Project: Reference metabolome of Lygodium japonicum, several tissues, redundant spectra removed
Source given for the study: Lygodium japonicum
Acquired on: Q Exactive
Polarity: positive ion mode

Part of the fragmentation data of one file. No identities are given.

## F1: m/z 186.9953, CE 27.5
69.8012(5); 104.9927(100)

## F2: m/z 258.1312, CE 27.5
155.0679(26); 171.0628(100); 258.1314(50)

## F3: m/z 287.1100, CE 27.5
69.4428(1); 185.0664(1); 287.1099(100)

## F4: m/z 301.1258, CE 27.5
69.0343(1); 85.0289(1); 97.0288(1); 139.0388(1); 140.0342(1); 140.0707(1); 171.0765(1); 269.1491(1); 301.1256(100)

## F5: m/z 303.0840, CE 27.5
69.7200(100); 98.2269(33); 174.2038(24); 215.1331(24)

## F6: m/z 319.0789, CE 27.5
152.0040(11); 197.8157(12); 236.8127(11); 319.0777(100)

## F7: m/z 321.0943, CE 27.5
69.0343(92); 83.0320(35); 85.0291(99); 98.9760(47); 127.0397(46); 132.0395(41); 145.0486(36); 159.0397(39); 164.9356(100); 201.0246(83); 203.0603(39); 219.0361(81); 245.0722(42)

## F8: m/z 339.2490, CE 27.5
60.0817(4); 104.1075(100)

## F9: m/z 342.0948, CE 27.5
81.0343(5); 85.0292(5); 100.0763(4); 117.0913(12); 180.0639(12); 181.0473(6); 182.0489(4); 200.0300(4); 210.1351(5); 342.0940(100)

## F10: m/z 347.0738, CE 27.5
75.9434(12); 303.7942(13); 315.0685(73); 347.0743(100)

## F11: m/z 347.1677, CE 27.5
79.0547(1); 81.0706(1); 85.0292(1); 91.0547(1); 93.0706(1); 121.1010(1); 131.0860(1); 137.0598(1); 178.0500(1); 185.1151(2); 329.1121(1); 347.1674(100)

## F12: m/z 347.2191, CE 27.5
67.0552(1); 69.0705(1); 79.0547(1); 88.0762(2); 91.0546(1); 105.0700(1); 109.0648(1); 119.0857(1); 123.0803(1); 191.1433(1); 235.1297(1); 249.1452(2); 265.1414(1); 347.2190(100)

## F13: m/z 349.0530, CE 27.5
151.0869(5); 250.9991(5); 317.0640(12); 349.0523(100)

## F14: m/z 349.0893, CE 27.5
69.6382(14); 69.6423(9); 76.3063(4); 88.3182(4); 93.1430(4); 270.5369(5); 317.0629(21); 349.0883(100)

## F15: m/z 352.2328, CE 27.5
55.0553(38); 67.0550(34); 69.0706(43); 79.0549(56); 81.0340(64); 81.0707(53); 83.0497(34); 91.0548(36); 93.0648(36); 93.0702(57); 97.0654(100); 99.0810(78); 133.1020(30); 257.0810(51)

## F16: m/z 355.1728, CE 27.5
67.0551(5); 69.0344(3); 79.0551(4); 81.0342(4); 81.0708(3); 93.0707(3); 97.0657(6); 109.0289(3); 137.0603(3); 197.0606(4); 225.0919(4); 241.1235(9); 311.1300(8); 355.1736(100)

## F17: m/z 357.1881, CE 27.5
70.9292(1); 81.0705(1); 97.0654(1); 170.0967(1); 195.1358(1); 357.1881(100)

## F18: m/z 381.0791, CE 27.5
51.8675(2); 69.4342(16); 107.2855(2); 189.8885(4); 219.0275(4); 381.0794(100)

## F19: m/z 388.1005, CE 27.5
84.0813(2); 98.9760(3); 190.8778(2); 200.1011(2); 388.1006(100)

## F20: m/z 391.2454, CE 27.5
69.0708(1); 70.0660(1); 79.0550(1); 81.0707(2); 91.0547(1); 93.0702(1); 105.0703(1); 109.0652(1); 119.0859(1); 121.1018(1); 145.1013(1); 149.0233(1); 157.1015(1); 391.2454(100)

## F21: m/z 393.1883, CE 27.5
67.0549(1); 69.0342(1); 79.0549(1); 81.0705(1); 85.0291(1); 89.0602(1); 95.0861(1); 97.0651(1); 105.0705(1); 107.0857(1); 133.0862(1); 136.0619(1); 231.1128(2); 393.1879(100)

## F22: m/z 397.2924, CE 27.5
55.0550(1); 67.0550(1); 81.0706(1); 93.0705(1); 95.0859(1); 105.0704(1); 119.0857(1); 121.1013(1); 131.0865(1); 186.9923(1); 397.2925(100)

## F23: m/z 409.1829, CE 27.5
69.3887(1); 409.1830(100)

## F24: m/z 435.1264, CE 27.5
85.0292(2); 98.9758(5); 107.0495(2); 110.9759(2); 116.9862(2); 128.9863(2); 189.0075(2); 193.8940(2); 210.0765(4); 219.0181(2); 291.0410(2); 403.0652(6); 403.1161(3); 435.1274(100)

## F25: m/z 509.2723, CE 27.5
67.0549(1); 79.0550(1); 81.0706(1); 91.0549(1); 93.0705(1); 95.0863(1); 105.0702(1); 109.1015(1); 119.0863(1); 121.1018(1); 131.0856(1); 135.1171(1); 145.1011(1); 509.2722(100)

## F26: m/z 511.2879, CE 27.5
67.0550(1); 203.0530(1); 511.2876(100)

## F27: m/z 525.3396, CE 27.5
55.0550(1); 67.0551(2); 69.0706(1); 79.0548(1); 81.0706(3); 82.0203(1); 86.0967(1); 89.0603(2); 91.0551(1); 95.0861(1); 105.0702(1); 109.1016(1); 431.4376(1); 525.3397(100)

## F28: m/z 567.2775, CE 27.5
55.0551(1); 67.0551(1); 79.0549(1); 81.0339(1); 81.0707(1); 83.0496(1); 91.0546(1); 93.0707(1); 185.0424(1); 259.0782(1); 331.1005(1); 387.1635(1); 405.2256(1); 567.2775(100)

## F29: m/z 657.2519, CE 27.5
67.0549(1); 69.0342(1); 79.0547(1); 81.0341(1); 81.0706(2); 85.0289(1); 91.0547(1); 93.0703(1); 95.0495(1); 97.0651(1); 107.0858(1); 285.0930(1); 479.2033(1); 657.2462(100)

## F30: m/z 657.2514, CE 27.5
79.0548(1); 81.0341(1); 81.0707(1); 91.0548(1); 93.0703(1); 147.0444(1); 185.0428(1); 285.0951(1); 395.1458(1); 479.2025(1); 657.2488(100)

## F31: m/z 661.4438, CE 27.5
53.0675(3); 57.0708(5); 61.9521(4); 79.0550(5); 81.0707(8); 87.0447(8); 107.0864(4); 216.1366(4); 228.9675(4); 465.8912(4); 661.4438(100)

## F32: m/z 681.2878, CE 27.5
67.0551(2); 69.0343(1); 79.0549(2); 81.0341(2); 91.0548(2); 93.0704(2); 95.0494(2); 95.0862(1); 97.0652(3); 105.0703(2); 107.0861(1); 119.0861(1); 121.1015(2); 681.2855(100)

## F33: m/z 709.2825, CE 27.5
53.0019(1); 66.0271(1); 74.9537(1); 79.0548(1); 81.0705(1); 107.0855(1); 116.8868(1); 124.0753(1); 141.1309(1); 255.0907(1); 283.0883(1); 483.1602(3); 691.2686(1); 709.2819(100)

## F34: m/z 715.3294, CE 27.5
67.0551(1); 79.0550(1); 86.0973(1); 91.0552(1); 93.0704(1); 98.9759(2); 116.9866(1); 131.0019(1); 149.0123(1); 158.9968(1); 189.0069(1); 293.0542(1); 321.0497(2); 715.3295(100)

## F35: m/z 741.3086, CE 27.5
57.0344(1); 67.0550(2); 79.0549(1); 81.0342(1); 81.0705(2); 85.0288(1); 91.0547(2); 93.0704(2); 95.0497(1); 97.0288(1); 97.0651(1); 107.0493(1); 109.1015(1); 741.3064(100)

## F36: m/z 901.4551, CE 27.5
67.0551(1); 81.0709(1); 184.0742(1); 675.3377(1); 901.4557(100)

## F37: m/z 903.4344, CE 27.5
70.9036(1); 73.9716(1); 79.0546(1); 81.0341(1); 83.0497(1); 109.0289(1); 133.1013(1); 265.9260(1); 337.2704(1); 510.3404(1); 903.4343(100)

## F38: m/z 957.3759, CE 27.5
119.0494(9); 147.0441(34); 285.1233(64); 376.1292(14); 378.1813(21); 391.1530(10); 406.1761(100); 408.1917(22); 452.1816(66); 790.2816(28); 820.2916(66); 821.2971(8); 927.3678(9); 957.3759(28)

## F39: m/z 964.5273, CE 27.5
469.1490(6); 482.1568(5); 483.1663(7); 496.1746(5); 497.1819(32); 498.1851(6); 511.1953(4); 557.2049(4); 643.2391(8); 644.2469(11); 657.2551(10); 675.2657(100); 676.2687(14)

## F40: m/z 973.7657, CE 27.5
87.0447(3); 144.1020(9); 236.1492(100); 456.3675(8); 474.3789(52); 475.3821(4); 482.3838(10); 500.3944(54); 501.3984(4)
